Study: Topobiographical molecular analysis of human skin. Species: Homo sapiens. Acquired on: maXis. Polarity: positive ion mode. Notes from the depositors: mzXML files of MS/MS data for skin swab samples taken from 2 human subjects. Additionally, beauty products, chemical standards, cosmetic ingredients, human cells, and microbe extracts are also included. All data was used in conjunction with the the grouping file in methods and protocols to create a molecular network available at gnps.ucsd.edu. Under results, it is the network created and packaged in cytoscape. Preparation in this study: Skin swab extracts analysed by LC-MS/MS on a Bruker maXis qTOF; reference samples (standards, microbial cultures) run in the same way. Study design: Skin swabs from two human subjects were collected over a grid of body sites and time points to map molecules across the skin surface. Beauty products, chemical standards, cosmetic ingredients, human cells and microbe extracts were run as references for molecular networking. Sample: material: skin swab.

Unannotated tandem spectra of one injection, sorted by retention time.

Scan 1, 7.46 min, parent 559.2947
masses: [121.0986, 142.9385, 193.1576, 245.2250, 263.2357, 327.1142, 395.3120, 455.3328, 557.3820, 559.2877]
heights: [0.04, 0.07, 0.04, 0.04, 0.09, 0.04, 0.04, 0.06, 0.06, 1.00]

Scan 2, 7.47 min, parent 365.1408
masses: [105.0356, 110.9741, 179.0200, 185.0122, 243.0967, 326.1673, 338.2050, 343.1723, 363.2840, 365.1359]
heights: [0.02, 0.02, 0.02, 0.02, 0.04, 0.02, 0.02, 0.02, 0.07, 1.00]

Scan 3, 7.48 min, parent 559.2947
masses: [93.0717, 95.0864, 142.9370, 245.2269, 263.2363, 325.1967, 439.3376, 455.3340, 456.3322, 559.2896]
heights: [0.03, 0.02, 0.05, 0.03, 0.05, 0.02, 0.02, 0.05, 0.03, 1.00]

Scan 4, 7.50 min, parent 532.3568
masses: [133.0859, 239.1466, 280.1949, 283.2114, 309.2786, 435.3681, 436.3703, 452.3896, 529.3484, 530.3553]
heights: [0.14, 0.20, 0.12, 0.13, 0.16, 1.00, 0.46, 0.28, 0.15, 0.14]

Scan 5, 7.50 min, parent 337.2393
masses: [154.9989, 158.9751, 158.9951, 183.1271, 225.1579, 285.7282, 325.2039, 335.2509, 335.2861, 337.2360]
heights: [0.06, 0.05, 0.05, 0.06, 0.06, 0.05, 0.06, 0.17, 0.08, 1.00]

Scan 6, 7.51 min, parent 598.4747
masses: [233.1905, 240.1610, 251.2002, 308.2212, 326.2326, 327.2339, 344.2423, 562.4457, 580.4577, 581.4557]
heights: [0.08, 0.08, 0.10, 0.17, 1.00, 0.23, 0.42, 0.08, 0.18, 0.13]

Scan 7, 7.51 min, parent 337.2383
masses: [125.0293, 139.1120, 173.1337, 176.9825, 233.1126, 239.0702, 266.0600, 272.1203, 322.1773, 335.2514]
heights: [0.71, 0.81, 0.61, 0.77, 0.65, 0.65, 0.65, 0.81, 0.90, 1.00]

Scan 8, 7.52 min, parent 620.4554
masses: [152.1136, 213.1693, 308.1988, 322.1611, 340.1523, 366.2223, 475.3029, 576.4474, 618.4303, 620.4500]
heights: [0.03, 0.03, 0.04, 0.06, 0.03, 0.06, 0.03, 0.03, 0.15, 1.00]

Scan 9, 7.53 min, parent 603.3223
masses: [142.9383, 199.0894, 239.0910, 309.1209, 346.2495, 483.3626, 499.3615, 523.3583, 563.4351, 603.3150]
heights: [0.06, 0.02, 0.02, 0.02, 0.04, 0.09, 0.03, 0.04, 0.03, 1.00]

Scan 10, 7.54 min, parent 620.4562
masses: [309.2014, 322.1536, 326.2250, 351.2288, 353.2358, 355.2567, 366.2214, 540.4457, 618.4244, 620.4502]
heights: [0.11, 0.16, 0.12, 0.12, 0.11, 0.09, 0.15, 0.14, 0.45, 1.00]

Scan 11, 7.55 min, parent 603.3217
masses: [142.9391, 195.0556, 265.1039, 325.2030, 326.2330, 483.3661, 484.3716, 499.3608, 586.4593, 603.3143]
heights: [0.04, 0.02, 0.02, 0.02, 0.03, 0.05, 0.03, 0.02, 0.03, 1.00]

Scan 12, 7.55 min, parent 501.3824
masses: [226.1453, 249.1873, 369.2592, 379.3382, 439.3623, 480.4014, 481.3961, 498.3650, 499.3186, 499.3744]
heights: [0.59, 0.72, 0.33, 0.44, 0.37, 0.35, 0.41, 0.62, 0.44, 1.00]

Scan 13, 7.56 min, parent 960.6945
masses: [123.1188, 124.0817, 191.1730, 309.2770, 310.2801, 335.3012, 683.3876, 943.6546, 944.6635, 960.6816]
heights: [0.06, 0.05, 0.05, 0.71, 0.22, 0.05, 0.05, 0.08, 0.06, 1.00]

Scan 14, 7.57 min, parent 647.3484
masses: [142.9383, 239.0855, 337.1033, 349.2727, 527.3936, 528.3931, 602.4189, 607.4244, 645.4544, 647.3401]
heights: [0.06, 0.04, 0.10, 0.04, 0.09, 0.03, 0.03, 0.03, 0.03, 1.00]

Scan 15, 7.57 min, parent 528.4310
masses: [107.0834, 109.1046, 119.0874, 189.1652, 207.1723, 282.2046, 283.2116, 300.2137, 301.2162, 510.4175]
heights: [0.12, 0.10, 0.10, 0.15, 0.28, 1.00, 0.18, 0.47, 0.13, 0.12]

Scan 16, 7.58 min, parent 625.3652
masses: [151.1123, 177.1097, 283.2630, 284.2629, 545.4021, 546.4052, 547.4079, 548.4041, 609.4498, 622.4598]
heights: [0.03, 0.04, 0.08, 0.04, 1.00, 0.22, 0.09, 0.04, 0.04, 0.05]

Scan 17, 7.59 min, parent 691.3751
masses: [142.9383, 239.0916, 287.1492, 365.1342, 571.4211, 572.4219, 589.4199, 591.4395, 689.4887, 691.3663]
heights: [0.07, 0.11, 0.06, 0.23, 0.36, 0.09, 0.07, 0.06, 0.10, 1.00]

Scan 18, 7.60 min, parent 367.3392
masses: [119.0861, 133.0987, 145.0986, 146.0973, 243.0989, 244.1018, 351.2917, 365.1354, 365.2648, 367.3343]
heights: [0.05, 0.06, 0.05, 0.02, 0.03, 0.04, 0.03, 1.00, 0.14, 0.18]

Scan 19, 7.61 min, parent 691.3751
masses: [337.1058, 347.2486, 365.1334, 366.1384, 367.1398, 433.2122, 571.4174, 572.4194, 589.4236, 691.3685]
heights: [0.06, 0.05, 0.26, 0.04, 0.05, 0.06, 0.21, 0.10, 0.10, 1.00]

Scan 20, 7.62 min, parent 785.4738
masses: [152.1159, 309.2778, 417.2967, 473.1986, 474.2066, 475.2071, 746.4704, 768.5623, 783.5250, 785.4636]
heights: [0.04, 0.12, 0.04, 0.11, 0.04, 0.04, 0.05, 0.04, 0.04, 1.00]

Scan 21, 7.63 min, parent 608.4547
masses: [310.1535, 326.2258, 327.2316, 328.2369, 354.2024, 366.2255, 567.3568, 568.3643, 606.4206, 608.4489]
heights: [0.07, 0.05, 0.03, 0.03, 0.03, 0.06, 0.04, 0.03, 0.03, 1.00]

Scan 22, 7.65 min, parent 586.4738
masses: [233.1871, 251.2017, 308.2198, 326.2319, 327.2328, 344.2430, 345.2441, 568.4556, 569.4640, 586.4667]
heights: [0.06, 0.07, 0.20, 1.00, 0.17, 0.24, 0.07, 0.13, 0.07, 0.07]

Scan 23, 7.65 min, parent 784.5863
masses: [97.1020, 109.1009, 309.2774, 310.2799, 311.2875, 507.2824, 767.5457, 768.5533, 781.5031, 784.5754]
heights: [0.05, 0.08, 0.73, 0.12, 0.06, 0.05, 0.14, 0.08, 0.05, 1.00]

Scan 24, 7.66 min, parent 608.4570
masses: [161.1006, 221.1480, 295.1807, 306.2048, 308.2175, 310.1577, 326.2308, 351.2284, 606.4338, 608.4485]
heights: [0.07, 0.09, 0.09, 0.07, 0.12, 0.11, 0.25, 0.07, 0.24, 1.00]

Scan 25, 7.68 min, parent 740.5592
masses: [121.1009, 173.1547, 196.1343, 269.9926, 289.1568, 309.2803, 310.2823, 723.5207, 724.5190, 740.5500]
heights: [0.14, 0.13, 0.08, 0.08, 0.08, 0.48, 0.16, 0.25, 0.14, 1.00]

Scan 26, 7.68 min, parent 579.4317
masses: [93.0703, 175.0964, 261.1113, 365.1442, 538.5169, 570.9197, 571.9410, 576.4196, 577.4224, 579.4277]
heights: [0.09, 0.09, 0.11, 0.10, 0.10, 0.21, 0.10, 0.21, 0.25, 1.00]

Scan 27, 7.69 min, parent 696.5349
masses: [123.0804, 133.0827, 221.1421, 265.1670, 309.2804, 310.2800, 353.2997, 679.4974, 680.5052, 696.5268]
heights: [0.08, 0.10, 0.09, 0.08, 1.00, 0.24, 0.08, 0.25, 0.09, 0.56]

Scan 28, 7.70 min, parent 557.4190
masses: [133.0881, 282.2042, 300.2152, 371.0970, 372.1076, 536.4313, 537.4283, 548.9034, 549.4020, 554.4409]
heights: [0.32, 1.00, 0.77, 0.47, 0.41, 0.60, 0.41, 0.55, 0.45, 0.60]

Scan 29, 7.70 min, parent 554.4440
masses: [189.1635, 207.1726, 223.0611, 225.0418, 282.2065, 300.2157, 355.0665, 371.0969, 372.0984, 536.4291]
heights: [0.34, 0.25, 0.23, 0.24, 1.00, 0.78, 0.26, 0.46, 0.28, 0.23]

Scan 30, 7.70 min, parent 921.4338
masses: [229.9198, 247.9326, 321.9296, 341.9329, 433.9452, 453.9489, 545.9609, 565.9623, 677.9773, 789.9913]
heights: [0.24, 0.26, 0.63, 0.22, 0.32, 0.35, 0.22, 0.73, 1.00, 0.77]

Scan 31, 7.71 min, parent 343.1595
masses: [105.0331, 129.0566, 163.0753, 164.0815, 171.1172, 239.2302, 255.2708, 265.2495, 283.2599, 301.1534]
heights: [0.41, 0.05, 1.00, 0.14, 0.05, 0.06, 0.05, 0.05, 0.16, 0.06]

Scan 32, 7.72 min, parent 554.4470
masses: [109.1000, 121.1065, 207.1729, 282.2056, 283.2087, 300.2127, 301.2180, 371.1000, 536.4295, 537.4259]
heights: [0.10, 0.11, 0.12, 1.00, 0.15, 0.32, 0.09, 0.15, 0.20, 0.11]

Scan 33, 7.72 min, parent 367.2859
masses: [103.0944, 130.0479, 158.7971, 185.1318, 229.1857, 321.2856, 339.2251, 346.1858, 365.1359, 365.2351]
heights: [0.02, 0.02, 0.02, 0.02, 0.02, 0.03, 0.04, 0.02, 1.00, 0.04]

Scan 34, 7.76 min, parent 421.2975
masses: [105.0356, 107.0854, 132.9963, 143.0680, 166.0877, 339.1828, 339.2901, 375.3298, 381.3060, 419.2696]
heights: [0.52, 0.60, 0.54, 0.48, 0.84, 0.54, 1.00, 0.48, 0.72, 0.62]

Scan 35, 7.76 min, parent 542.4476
masses: [107.0847, 109.1010, 207.1767, 270.1604, 282.2053, 283.2099, 296.2177, 300.2141, 524.4345, 525.4509]
heights: [0.16, 0.22, 0.24, 0.15, 1.00, 0.20, 0.16, 0.73, 0.17, 0.28]

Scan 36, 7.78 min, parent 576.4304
masses: [191.1096, 221.1212, 301.1691, 322.1906, 438.7485, 573.3800, 573.4122, 574.4078, 574.4816, 576.4236]
heights: [0.05, 0.05, 0.09, 0.05, 0.06, 0.08, 0.05, 0.27, 0.09, 1.00]

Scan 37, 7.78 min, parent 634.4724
masses: [95.0895, 143.1060, 192.1887, 308.1812, 321.2155, 322.2521, 484.3274, 631.4565, 632.4461, 634.4633]
heights: [0.07, 0.07, 0.07, 0.07, 0.10, 0.08, 0.07, 0.16, 0.18, 1.00]

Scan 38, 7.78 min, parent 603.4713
masses: [123.0825, 135.1051, 321.2088, 322.2164, 339.2197, 340.2253, 357.2323, 585.4922, 600.4389, 601.4067]
heights: [0.11, 0.10, 0.67, 0.19, 1.00, 0.21, 0.31, 0.11, 0.14, 0.20]

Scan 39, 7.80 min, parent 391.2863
masses: [105.0315, 106.0693, 135.1167, 227.1984, 296.2562, 351.2356, 375.3131, 376.1842, 389.3364, 391.2810]
heights: [0.11, 0.06, 0.05, 0.09, 0.05, 0.05, 0.05, 0.05, 0.05, 1.00]

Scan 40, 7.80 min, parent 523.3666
masses: [137.1350, 161.1284, 177.1545, 283.1716, 479.4005, 480.3964, 507.3994, 521.3480, 521.4654, 523.3600]
heights: [0.07, 0.07, 0.09, 0.10, 0.10, 0.09, 0.07, 0.23, 0.09, 1.00]

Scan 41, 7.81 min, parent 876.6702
masses: [123.0782, 141.1622, 177.1121, 216.1789, 262.7976, 279.0820, 859.6263, 860.6415, 861.6158, 876.6606]
heights: [0.07, 0.07, 0.07, 0.08, 0.08, 0.07, 0.09, 0.14, 0.08, 1.00]

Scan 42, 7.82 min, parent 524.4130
masses: [121.1030, 123.1168, 142.0543, 147.1133, 331.2993, 367.3321, 479.3921, 483.3533, 521.3370, 524.4067]
heights: [0.32, 0.33, 0.37, 0.69, 0.33, 0.32, 0.32, 0.48, 0.33, 1.00]

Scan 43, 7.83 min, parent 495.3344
masses: [297.2361, 321.2466, 355.2546, 383.2063, 414.3334, 439.3207, 439.3597, 492.3387, 493.3497, 495.3289]
heights: [0.04, 0.03, 0.06, 0.03, 0.03, 0.03, 0.04, 0.03, 0.04, 1.00]

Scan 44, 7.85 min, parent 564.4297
masses: [137.0955, 291.7085, 296.2209, 308.2243, 328.2087, 403.3336, 429.8441, 550.4459, 562.4098, 564.4230]
heights: [0.05, 0.05, 0.07, 0.06, 0.05, 0.06, 0.06, 0.05, 0.12, 1.00]

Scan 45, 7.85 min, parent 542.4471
masses: [119.0864, 189.1638, 207.1716, 253.2511, 271.2606, 282.2068, 283.2092, 300.2175, 339.2914, 524.4302]
heights: [0.12, 0.11, 0.26, 0.22, 0.24, 1.00, 0.28, 0.41, 0.11, 0.17]

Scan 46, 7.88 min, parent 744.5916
masses: [133.0858, 161.1158, 250.0652, 313.3166, 314.3094, 451.3328, 503.3023, 727.5571, 728.5669, 744.5836]
heights: [0.05, 0.05, 0.04, 0.05, 0.06, 0.05, 0.04, 0.30, 0.10, 1.00]

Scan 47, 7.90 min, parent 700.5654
masses: [133.0855, 163.0757, 221.1390, 313.3082, 337.1057, 357.3324, 683.5294, 684.5326, 685.5213, 700.5557]
heights: [0.05, 0.05, 0.03, 0.04, 0.05, 0.05, 0.22, 0.07, 0.03, 1.00]

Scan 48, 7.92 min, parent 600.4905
masses: [251.1996, 269.2107, 308.2236, 324.2138, 326.2319, 327.2339, 328.2356, 344.2431, 582.4708, 600.4826]
heights: [0.24, 0.07, 0.38, 0.07, 1.00, 0.24, 0.08, 0.37, 0.17, 0.17]

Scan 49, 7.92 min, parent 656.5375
masses: [133.0870, 177.1121, 314.3187, 369.2613, 371.2256, 387.2760, 639.5056, 640.5034, 641.5112, 656.5308]
heights: [0.11, 0.07, 0.07, 0.08, 0.06, 0.10, 0.41, 0.20, 0.08, 1.00]

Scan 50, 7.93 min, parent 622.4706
masses: [119.0874, 215.1451, 230.1515, 244.1700, 326.2409, 396.8623, 437.2381, 581.4403, 620.4477, 622.4654]
heights: [0.08, 0.08, 0.07, 0.08, 0.08, 0.09, 0.08, 0.08, 0.10, 1.00]

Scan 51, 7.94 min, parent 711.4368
masses: [284.2600, 365.1372, 366.1382, 367.2750, 583.3881, 698.3177, 707.5042, 709.4215, 709.4882, 711.4285]
heights: [0.04, 0.08, 0.08, 0.05, 0.04, 0.03, 0.05, 0.04, 0.05, 1.00]

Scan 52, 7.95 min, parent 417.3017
masses: [105.0312, 117.0651, 149.0603, 150.0631, 211.0969, 253.2161, 254.2216, 341.3197, 415.2876, 417.2965]
heights: [0.05, 0.03, 0.11, 0.04, 0.05, 0.16, 0.04, 0.03, 0.03, 1.00]

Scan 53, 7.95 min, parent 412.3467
masses: [97.0648, 123.0791, 141.0900, 142.0947, 144.1022, 159.1034, 255.2397, 347.2264, 377.3051, 395.3149]
heights: [0.10, 0.27, 1.00, 0.31, 0.10, 0.18, 0.11, 0.10, 0.15, 0.12]

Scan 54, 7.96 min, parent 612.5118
masses: [133.0853, 177.1089, 221.1403, 313.3084, 357.3394, 371.2245, 595.4781, 596.4780, 597.4929, 598.4866]
heights: [0.21, 0.09, 0.11, 0.16, 0.17, 0.25, 1.00, 0.40, 0.11, 0.09]

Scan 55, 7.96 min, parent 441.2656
masses: [110.1044, 117.0694, 161.1360, 171.0652, 325.2147, 359.3124, 365.1935, 422.3574, 439.3055, 441.2600]
heights: [0.05, 0.05, 0.05, 0.06, 0.06, 0.05, 0.06, 0.10, 0.08, 1.00]

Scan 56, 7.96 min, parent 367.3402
masses: [105.0667, 117.0716, 133.0993, 142.0780, 145.1010, 159.1143, 233.2251, 243.0984, 365.1356, 367.3364]
heights: [0.04, 0.03, 0.04, 0.04, 0.08, 0.09, 0.04, 0.05, 1.00, 0.36]

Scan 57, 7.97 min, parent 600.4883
masses: [139.1151, 230.1433, 233.1901, 251.1993, 308.2204, 309.2258, 326.2329, 327.2358, 344.2436, 345.2447]
heights: [0.07, 0.07, 0.07, 0.19, 0.27, 0.08, 1.00, 0.27, 0.51, 0.18]

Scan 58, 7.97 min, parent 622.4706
masses: [221.1361, 254.1728, 279.1186, 328.2422, 344.2412, 345.2396, 367.2407, 368.1977, 619.4712, 622.4658]
heights: [0.06, 0.06, 0.06, 0.07, 0.07, 0.10, 0.07, 0.06, 0.07, 1.00]

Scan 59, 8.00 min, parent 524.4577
masses: [125.0957, 133.0868, 177.1137, 283.1758, 313.3052, 357.3343, 507.4246, 508.4263, 509.4324, 524.4513]
heights: [0.07, 0.13, 0.14, 0.22, 0.12, 0.07, 1.00, 0.36, 0.05, 0.39]

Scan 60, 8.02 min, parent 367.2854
masses: [243.1015, 365.1358, 367.2806]
heights: [0.04, 1.00, 0.57]

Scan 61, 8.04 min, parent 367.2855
masses: [243.0993, 365.1353, 367.2826]
heights: [0.05, 1.00, 0.46]

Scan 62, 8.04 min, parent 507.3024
masses: [149.1268, 283.1896, 313.2673, 406.3622, 427.3394, 428.3477, 449.7902, 492.4485, 505.3503, 505.3837]
heights: [0.07, 0.06, 0.07, 0.07, 1.00, 0.17, 0.07, 0.06, 0.07, 0.09]

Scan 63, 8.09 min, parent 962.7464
masses: [97.1010, 173.1538, 231.1948, 232.1995, 317.1997, 459.2961, 466.1139, 508.3668, 585.3781, 962.7351]
heights: [0.08, 0.09, 0.18, 0.09, 0.11, 0.08, 0.10, 0.09, 0.09, 1.00]

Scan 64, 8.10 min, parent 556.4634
masses: [107.0832, 109.0999, 207.1724, 282.2059, 283.2066, 300.2163, 308.2268, 326.2313, 538.4477, 539.4481]
heights: [0.11, 0.21, 0.11, 1.00, 0.29, 0.41, 0.15, 0.29, 0.18, 0.11]

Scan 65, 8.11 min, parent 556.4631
masses: [109.1023, 207.1754, 282.2063, 283.2109, 300.2171, 301.2186, 308.2234, 326.2318, 327.2326, 538.4466]
heights: [0.07, 0.17, 1.00, 0.21, 0.58, 0.08, 0.15, 0.21, 0.10, 0.18]

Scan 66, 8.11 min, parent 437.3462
masses: [139.1143, 149.0951, 151.1146, 159.1179, 267.1866, 296.1295, 351.2148, 356.2469, 400.2602, 437.3435]
heights: [0.08, 0.08, 0.07, 0.07, 0.10, 0.07, 0.07, 0.08, 0.07, 1.00]

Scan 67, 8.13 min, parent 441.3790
masses: [121.0991, 123.1134, 133.0999, 149.0998, 149.1364, 203.1811, 217.1964, 425.3780, 427.3530, 441.3728]
heights: [0.04, 0.03, 0.06, 0.03, 0.03, 0.03, 0.04, 0.04, 0.04, 1.00]

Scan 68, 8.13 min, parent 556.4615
masses: [133.1001, 251.1969, 282.2043, 283.2094, 300.2148, 326.2356, 459.2793, 471.3685, 538.4454, 539.4520]
heights: [0.14, 0.09, 1.00, 0.12, 0.23, 0.11, 0.09, 0.09, 0.35, 0.16]

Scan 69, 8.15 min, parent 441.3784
masses: [111.0767, 121.1003, 133.0995, 147.1205, 149.0932, 157.0952, 161.0955, 173.1022, 213.1257, 409.3334]
heights: [0.42, 0.48, 0.53, 0.47, 1.00, 0.52, 0.43, 0.47, 0.43, 0.62]

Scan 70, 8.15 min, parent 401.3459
masses: [107.0854, 133.1018, 144.0949, 175.1104, 275.1231, 291.2651, 292.2834, 383.3255, 384.3451, 401.3408]
heights: [0.04, 0.10, 0.05, 0.05, 0.03, 0.07, 0.04, 0.04, 0.04, 1.00]

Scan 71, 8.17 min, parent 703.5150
masses: [102.0714, 133.0878, 144.0830, 165.0873, 177.1141, 250.1154, 365.1373, 366.1353, 701.5341, 703.5063]
heights: [0.09, 0.16, 0.11, 0.10, 0.15, 0.10, 1.00, 0.19, 0.11, 0.82]

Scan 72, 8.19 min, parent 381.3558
masses: [159.1163, 199.1508, 201.1693, 215.1860, 233.2281, 241.1900, 261.2462, 297.2634, 313.2926, 381.3523]
heights: [0.21, 0.17, 0.10, 0.10, 0.16, 0.24, 0.12, 0.10, 0.11, 1.00]

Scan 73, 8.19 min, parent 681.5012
masses: [129.0702, 133.0872, 177.1142, 337.1045, 338.1075, 365.1372, 366.1358, 367.1346, 672.9764, 679.4323]
heights: [0.05, 0.05, 0.06, 0.27, 0.14, 1.00, 0.34, 0.08, 0.05, 0.05]

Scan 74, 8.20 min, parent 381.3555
masses: [119.0845, 131.0826, 133.1008, 145.1033, 159.1189, 193.1548, 199.1486, 255.2099, 317.1682, 381.3507]
heights: [0.16, 0.09, 0.14, 0.14, 0.13, 0.10, 0.15, 0.12, 0.10, 1.00]

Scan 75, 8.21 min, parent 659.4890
masses: [124.0814, 125.1338, 133.0860, 337.1045, 343.8997, 650.9742, 653.4872, 657.3623, 657.4810, 659.4810]
heights: [0.05, 0.04, 0.10, 0.04, 0.04, 0.07, 0.04, 0.05, 0.05, 1.00]

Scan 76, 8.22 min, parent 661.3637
masses: [133.0860, 142.9349, 221.1384, 541.4016, 542.4086, 650.9656, 651.4708, 651.9800, 659.4792, 661.3564]
heights: [0.06, 0.05, 0.06, 0.15, 0.10, 0.10, 0.05, 0.11, 0.19, 1.00]

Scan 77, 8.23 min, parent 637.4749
masses: [102.0678, 133.0842, 554.4579, 555.4673, 559.4164, 560.4162, 628.9493, 629.4585, 635.4408, 637.4684]
heights: [0.11, 0.18, 0.18, 0.19, 0.79, 0.14, 0.08, 0.09, 0.10, 1.00]

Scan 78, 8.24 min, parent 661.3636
masses: [133.0874, 142.9344, 239.0842, 265.1052, 541.4053, 542.4078, 581.3956, 650.9625, 651.4636, 661.3559]
heights: [0.03, 0.03, 0.04, 0.03, 0.12, 0.08, 0.03, 0.03, 0.03, 1.00]

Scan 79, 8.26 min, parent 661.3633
masses: [142.9396, 195.0583, 265.1040, 337.1127, 455.3885, 541.4059, 542.4065, 582.4965, 583.5038, 661.3550]
heights: [0.04, 0.04, 0.05, 0.04, 0.03, 0.15, 0.10, 0.03, 0.03, 1.00]

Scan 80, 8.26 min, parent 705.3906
masses: [239.0876, 240.0921, 343.1477, 365.1357, 366.1422, 405.2959, 585.4357, 586.4452, 626.4426, 705.3831]
heights: [0.06, 0.07, 0.06, 0.82, 0.15, 0.05, 0.21, 0.13, 0.05, 1.00]

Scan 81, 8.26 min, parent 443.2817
masses: [109.0985, 113.0638, 121.0998, 139.9176, 195.1052, 205.1921, 330.3264, 342.2974, 441.3775, 443.2767]
heights: [0.05, 0.06, 0.05, 0.06, 0.06, 0.09, 0.05, 0.06, 0.06, 1.00]

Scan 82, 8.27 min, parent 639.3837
masses: [111.1144, 142.1135, 175.1489, 177.1254, 352.2500, 559.4193, 560.4144, 561.4175, 621.4602, 637.4606]
heights: [0.09, 0.10, 0.09, 0.11, 0.10, 1.00, 0.35, 0.11, 0.10, 0.15]

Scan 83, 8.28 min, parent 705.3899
masses: [107.0175, 283.1201, 365.1356, 366.1386, 371.1040, 372.1071, 585.4288, 586.4319, 603.4492, 705.3830]
heights: [0.04, 0.05, 0.49, 0.10, 0.03, 0.06, 0.31, 0.13, 0.04, 1.00]

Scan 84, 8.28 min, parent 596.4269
masses: [117.0929, 133.0840, 584.9293, 585.4280, 585.9291, 586.4591, 587.9040, 593.4442, 593.9441, 594.4407]
heights: [0.19, 0.16, 0.23, 0.20, 0.15, 0.14, 0.15, 1.00, 0.90, 0.53]

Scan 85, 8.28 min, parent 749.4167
masses: [107.0113, 214.1527, 239.0814, 269.7208, 585.4263, 629.4553, 630.4686, 648.4621, 649.4628, 749.4077]
heights: [0.05, 0.05, 0.06, 0.05, 0.05, 0.22, 0.10, 0.07, 0.06, 1.00]

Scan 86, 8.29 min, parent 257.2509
masses: [103.0750, 117.0910, 131.1068, 135.1127, 163.0757, 229.2153, 230.2187, 247.2275, 248.2244, 257.2478]
heights: [0.07, 0.07, 0.05, 0.04, 0.10, 1.00, 0.28, 0.14, 0.05, 0.12]

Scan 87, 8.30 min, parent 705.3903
masses: [142.9383, 191.1729, 229.2008, 239.0879, 265.1010, 365.1341, 366.1376, 585.4329, 586.4440, 605.4445]
heights: [0.19, 0.09, 0.09, 0.09, 0.10, 1.00, 0.30, 0.68, 0.22, 0.10]

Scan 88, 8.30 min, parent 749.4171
masses: [173.1555, 231.1969, 301.0257, 309.1196, 353.1649, 629.4584, 630.4624, 648.4816, 669.4387, 749.4079]
heights: [0.11, 0.08, 0.07, 0.06, 0.06, 0.36, 0.24, 0.07, 0.07, 1.00]

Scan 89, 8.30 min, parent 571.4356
masses: [133.0862, 282.2091, 418.2481, 552.4352, 552.4715, 562.9164, 563.4153, 565.3614, 568.4875, 568.9319]
heights: [0.88, 0.51, 0.41, 0.52, 0.45, 1.00, 0.81, 0.51, 0.48, 0.42]

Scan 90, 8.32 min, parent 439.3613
masses: [105.0343, 149.0595, 149.0937, 150.0631, 150.1045, 151.0645, 177.1599, 255.2324, 256.2345, 439.3556]
heights: [0.14, 0.56, 0.07, 0.10, 0.09, 0.08, 0.07, 0.51, 0.20, 1.00]

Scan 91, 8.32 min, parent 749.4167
masses: [239.0827, 450.8767, 629.4583, 630.4631, 647.4692, 648.4670, 649.4731, 669.5252, 747.5318, 749.4079]
heights: [0.09, 0.06, 0.31, 0.09, 0.08, 0.14, 0.08, 0.10, 0.08, 1.00]

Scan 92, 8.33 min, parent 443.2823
masses: [107.0861, 109.1036, 122.1072, 153.0937, 364.8666, 388.2973, 440.3574, 440.7710, 441.3344, 443.2768]
heights: [0.03, 0.02, 0.02, 0.02, 0.02, 0.02, 0.02, 0.02, 0.11, 1.00]

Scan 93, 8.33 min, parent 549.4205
masses: [95.0120, 102.0673, 124.0795, 295.7157, 331.2087, 540.4932, 540.9059, 541.4009, 543.3898, 549.4135]
heights: [0.09, 0.09, 0.10, 0.11, 0.11, 0.09, 0.23, 0.27, 0.10, 1.00]

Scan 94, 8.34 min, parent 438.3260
masses: [105.0332, 109.0998, 125.0937, 149.0594, 150.0592, 163.0751, 191.0520, 239.1610, 255.2324, 256.2375]
heights: [0.22, 0.18, 0.09, 0.68, 0.10, 0.09, 0.10, 0.15, 1.00, 0.33]

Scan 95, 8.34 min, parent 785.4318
masses: [365.1343, 366.1360, 443.2787, 451.3790, 639.4489, 686.5425, 687.5456, 689.5593, 691.4963, 692.4979]
heights: [1.00, 0.18, 0.63, 0.10, 0.09, 0.31, 0.23, 0.11, 0.74, 0.28]

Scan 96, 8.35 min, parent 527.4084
masses: [209.1156, 221.1338, 518.8873, 519.3903, 519.8923, 520.3828, 521.3607, 521.8732, 524.8684, 527.4020]
heights: [0.11, 0.07, 0.49, 0.29, 0.20, 0.07, 0.19, 0.23, 0.08, 1.00]

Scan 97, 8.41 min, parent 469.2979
masses: [123.0737, 183.1243, 231.1736, 265.1622, 279.2280, 315.1739, 370.7735, 466.3297, 466.3869, 466.8527]
heights: [0.40, 0.52, 0.44, 0.42, 0.44, 0.42, 0.50, 1.00, 0.40, 0.44]

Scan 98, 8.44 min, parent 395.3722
masses: [133.1026, 145.1011, 146.1038, 147.1153, 159.1170, 173.1330, 241.1964, 247.2411, 377.3156, 393.2944]
heights: [0.55, 1.00, 0.26, 0.49, 0.30, 0.50, 0.34, 0.32, 0.45, 0.29]

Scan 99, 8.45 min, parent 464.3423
masses: [99.0426, 105.0320, 121.0998, 149.0596, 211.0979, 213.2042, 219.2119, 267.2324, 281.2474, 282.2495]
heights: [0.08, 0.39, 0.10, 0.73, 0.09, 0.07, 0.12, 0.11, 1.00, 0.23]

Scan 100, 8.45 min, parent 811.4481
masses: [121.1030, 148.1231, 243.1768, 365.1347, 366.1382, 367.1428, 469.2904, 470.2944, 471.3017, 796.5389]
heights: [0.04, 0.04, 0.04, 1.00, 0.22, 0.05, 0.79, 0.32, 0.15, 0.04]

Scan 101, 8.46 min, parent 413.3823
masses: [131.0862, 159.1160, 161.1371, 171.1184, 199.1488, 213.1609, 395.3673, 396.3684, 411.3655, 413.3802]
heights: [0.12, 0.18, 0.12, 0.13, 0.12, 0.16, 1.00, 0.19, 0.12, 0.53]

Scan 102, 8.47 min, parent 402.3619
masses: [107.0669, 145.1223, 149.1315, 155.0856, 205.1938, 267.2315, 268.2332, 275.2552, 329.2683, 385.3372]
heights: [0.08, 0.21, 0.15, 0.08, 0.12, 1.00, 0.18, 0.08, 0.07, 0.10]

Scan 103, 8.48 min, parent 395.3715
masses: [109.1036, 133.1008, 145.1014, 159.1159, 163.1514, 174.1319, 241.1936, 255.2099, 275.2722, 395.3658]
heights: [0.10, 0.16, 0.11, 0.07, 0.07, 0.07, 0.06, 0.09, 0.08, 1.00]

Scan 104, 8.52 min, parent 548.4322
masses: [115.1099, 173.1522, 231.1929, 269.7196, 295.2199, 327.7531, 539.9135, 540.4109, 542.3856, 548.4246]
heights: [0.26, 0.36, 0.32, 0.26, 0.27, 0.31, 1.00, 0.88, 0.41, 0.92]

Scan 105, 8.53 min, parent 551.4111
masses: [173.1522, 539.5087, 539.9052, 540.4047, 540.9072, 542.3876, 542.8918, 548.4223, 548.9293, 551.4036]
heights: [0.30, 0.28, 0.65, 0.45, 0.66, 0.37, 0.33, 0.39, 0.43, 1.00]

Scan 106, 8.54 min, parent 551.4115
masses: [173.1532, 269.7169, 539.9111, 540.4140, 540.9120, 542.9026, 548.4286, 548.9268, 549.4305, 551.4050]
heights: [0.50, 0.59, 0.53, 1.00, 0.36, 0.53, 0.61, 0.88, 0.61, 0.97]

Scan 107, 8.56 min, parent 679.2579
masses: [203.0811, 253.0674, 337.1035, 338.1033, 339.1115, 365.1355, 366.1380, 367.1404, 373.2587, 575.1616]
heights: [0.06, 0.05, 0.71, 0.20, 0.15, 1.00, 0.30, 0.08, 0.06, 0.06]

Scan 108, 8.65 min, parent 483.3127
masses: [112.0849, 122.0677, 134.9988, 141.1124, 160.9921, 173.9824, 269.8748, 365.3415, 481.2736, 483.3069]
heights: [0.17, 0.11, 0.09, 0.24, 0.10, 0.09, 0.09, 0.09, 0.16, 1.00]

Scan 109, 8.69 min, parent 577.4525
masses: [173.1521, 270.7247, 327.7510, 337.0993, 568.9340, 569.4343, 569.9380, 571.4070, 571.9084, 577.4460]
heights: [0.16, 0.13, 0.14, 0.13, 0.24, 0.39, 0.24, 0.13, 0.13, 1.00]

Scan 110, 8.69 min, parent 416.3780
masses: [107.9658, 141.0890, 219.2086, 236.9077, 237.2163, 281.2475, 282.2483, 309.2770, 414.2886, 414.3979]
heights: [0.19, 0.07, 0.09, 0.07, 0.09, 1.00, 0.25, 0.12, 0.08, 0.08]

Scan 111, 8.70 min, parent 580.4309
masses: [115.1121, 173.1511, 231.1957, 568.9357, 569.4286, 571.4148, 577.4411, 577.9446, 578.4462, 580.4262]
heights: [0.19, 0.21, 0.26, 0.37, 0.40, 0.18, 0.75, 0.68, 0.50, 1.00]

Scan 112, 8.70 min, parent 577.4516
masses: [173.1537, 214.1569, 231.1956, 243.1744, 568.9291, 569.4332, 569.9321, 571.4150, 571.9114, 577.4474]
heights: [0.10, 0.09, 0.10, 0.12, 0.72, 0.43, 0.12, 0.20, 0.13, 1.00]

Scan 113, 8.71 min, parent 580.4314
masses: [173.1538, 568.9314, 569.4354, 569.9370, 571.4166, 571.9104, 577.4460, 577.9472, 578.4572, 580.4264]
heights: [0.22, 0.35, 0.25, 0.11, 0.11, 0.15, 0.45, 0.60, 0.67, 1.00]

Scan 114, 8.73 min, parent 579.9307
masses: [115.1124, 568.9339, 569.4363, 569.9358, 570.4331, 571.4143, 571.9161, 577.4456, 577.9459, 579.9243]
heights: [0.11, 0.28, 0.37, 0.12, 0.14, 0.23, 0.17, 0.55, 0.76, 1.00]

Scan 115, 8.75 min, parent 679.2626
masses: [115.0728, 336.7760, 337.1035, 338.1059, 365.1360, 366.1389, 367.1392, 368.1520, 380.9585, 677.4508]
heights: [0.05, 0.06, 0.63, 0.20, 1.00, 0.30, 0.07, 0.05, 0.05, 0.06]

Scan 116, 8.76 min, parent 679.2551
masses: [141.1181, 231.1950, 337.1043, 338.1042, 339.1071, 365.1341, 366.1393, 367.1440, 368.1405, 665.4545]
heights: [0.04, 0.05, 0.48, 0.11, 0.05, 1.00, 0.22, 0.06, 0.04, 0.05]

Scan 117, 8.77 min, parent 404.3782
masses: [164.1358, 171.1380, 178.1299, 207.2023, 221.1332, 269.2473, 270.2510, 365.1383, 387.3431, 388.3572]
heights: [0.06, 0.06, 0.06, 0.05, 0.05, 1.00, 0.25, 0.16, 0.06, 0.05]

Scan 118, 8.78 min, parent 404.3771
masses: [107.0690, 109.1005, 149.0223, 163.1316, 269.0784, 269.2461, 270.2509, 271.2486, 328.2805, 387.3468]
heights: [0.05, 0.04, 0.07, 0.05, 0.04, 1.00, 0.23, 0.10, 0.05, 0.12]
